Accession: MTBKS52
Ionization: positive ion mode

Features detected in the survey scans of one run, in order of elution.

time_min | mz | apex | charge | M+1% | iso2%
0.09 | 135.943 | 1.2e1 | - | - | -
0.10 | 111.026 | 1.1e1 | - | - | -
0.15 | 186.953 | 2.1e1 | - | - | -
0.17 | 258.885 | 1.1e1 | - | - | -
0.21 | 143.959 | 2.3e1 | - | - | -
0.21 | 145.932 | 2.3e1 | - | - | -
0.26 | 114.973 | 1.4e1 | - | - | -
0.30 | 142.961 | 1.1e1 | - | - | -
0.32 | 143.961 | 2.1e1 | - | - | -
0.36 | 142.962 | 1.2e1 | - | - | -
0.38 | 118.939 | 1.2e1 | - | - | -
0.40 | 135.941 | 1.2e1 | - | - | -
0.41 | 186.960 | 2.4e1 | - | - | -
0.41 | 135.945 | 1.5e1 | - | - | -
0.41 | 112.958 | 1.3e1 | - | - | -
0.41 | 107.948 | 1.1e1 | - | - | -
0.46 | 128.952 | 4.8e1 | - | - | -
0.46 | 142.967 | 1.6e1 | - | - | -
0.48 | 117.936 | 2.7e1 | - | - | -
0.48 | 118.944 | 1.5e1 | - | - | -
0.50 | 186.958 | 2.3e1 | - | - | -
0.56 | 130.968 | 4.5e1 | - | - | -
0.56 | 142.962 | 1.2e1 | - | - | -
0.58 | 145.928 | 2.3e1 | - | - | -
0.61 | 135.945 | 1.2e1 | - | - | -
0.65 | 186.961 | 1.7e1 | - | - | -
0.68 | 129.140 | 1.2e1 | - | - | -
0.70 | 269.950 | 5.5e1 | - | - | -
0.70 | 100.025 | 5.2e1 | - | - | -
0.70 | 296.942 | 4.9e1 | - | - | -
0.70 | 443.873 | 3.9e1 | - | - | -
0.70 | 298.941 | 3.2e1 | - | - | -
0.70 | 483.854 | 3.1e1 | - | - | -
0.70 | 152.035 | 2.2e1 | - | - | -
0.70 | 873.794 | 1.6e1 | - | - | -
0.71 | 441.878 | 5.6e1 | - | - | -
0.71 | 256.939 | 5.3e1 | - | - | -
0.71 | 674.815 | 4.9e1 | - | - | -
0.71 | 452.900 | 4.8e1 | - | - | -
0.71 | 301.893 | 4.6e1 | - | - | -
0.71 | 525.901 | 4.2e1 | - | - | -
0.71 | 446.824 | 4.2e1 | - | - | -
0.71 | 442.869 | 4.2e1 | - | - | -
0.71 | 612.882 | 4.1e1 | - | - | -
0.71 | 556.852 | 3.8e1 | - | - | -
0.71 | 611.883 | 2.8e1 | - | - | -
0.71 | 786.804 | 2.7e1 | - | - | -
0.71 | 757.822 | 2.5e1 | - | - | -
0.71 | 328.892 | 2.4e1 | - | - | -
0.71 | 727.836 | 2.2e1 | - | - | -
0.71 | 682.817 | 2.1e1 | - | - | -
0.71 | 710.794 | 1.9e1 | - | - | -
0.72 | 411.920 | 5.5e1 | - | - | -
0.72 | 300.903 | 5.4e1 | - | - | -
0.72 | 386.917 | 4.3e1 | - | - | -
0.72 | 475.786 | 4.2e1 | - | - | -
0.72 | 451.898 | 3.3e1 | - | - | -
0.72 | 185.961 | 3.1e1 | - | - | -
0.72 | 149.955 | 2.7e1 | - | - | -
0.72 | 130.020 | 2.6e1 | - | - | -
0.72 | 297.943 | 2.6e1 | - | - | -
0.72 | 216.913 | 1.7e1 | - | - | -
0.73 | 412.921 | 6.1e1 | - | - | -
0.73 | 327.891 | 4.4e1 | - | - | -
0.73 | 132.999 | 4.3e1 | - | - | -
0.73 | 105.003 | 3.8e1 | - | - | -
0.73 | 153.036 | 1.9e1 | - | - | -
0.73 | 685.817 | 1.7e1 | - | - | -
0.73 | 569.835 | 1.7e1 | - | - | -
0.74 | 330.853 | 3.7e1 | - | - | -
0.79 | 1207.384 | 6.1e1 | - | - | -
0.79 | 1280.353 | 4.9e1 | - | - | -
0.85 | 120.066 | 4.7e1 | - | - | -
0.85 | 298.994 | 3.9e1 | - | - | -
0.89 | 203.054 | 5.5e1 | - | - | -
0.90 | 166.917 | 1.7e1 | - | - | -
0.93 | 324.057 | 4.2e1 | - | - | -
0.94 | 136.062 | 6.3e1 | - | - | -
0.94 | 883.242 | 5.5e1 | 1 | 48 | -
0.94 | 115.039 | 3.5e1 | - | - | -
0.94 | 1740.521 | 2.7e1 | - | - | -
0.94 | 204.084 | 2.2e1 | - | - | -
0.95 | 1921.592 | 5.6e1 | - | - | -
0.95 | 541.135 | 5.2e1 | - | - | -
0.95 | 1570.481 | 4.9e1 | - | - | -
0.95 | 491.181 | 4.6e1 | - | - | -
0.95 | 133.060 | 4.2e1 | - | - | -
0.95 | 152.055 | 3.9e1 | - | - | -
0.95 | 818.271 | 2.5e1 | - | - | -
0.95 | 120.064 | 2.1e1 | - | - | -
0.96 | 381.648 | 6.2e1 | - | - | -
0.96 | 382.873 | 5.7e1 | - | - | -
0.96 | 696.212 | 5.7e1 | 1 | 57 | -
0.96 | 708.210 | 5.5e1 | - | - | -
0.96 | 475.176 | 4.7e1 | - | - | -
0.96 | 1080.252 | 4.3e1 | - | - | -
0.96 | 322.080 | 4.1e1 | - | - | -
0.96 | 414.039 | 4.0e1 | - | - | -
0.96 | 360.150 | 3.2e1 | - | - | -
0.96 | 558.081 | 5.2e1 | - | - | -
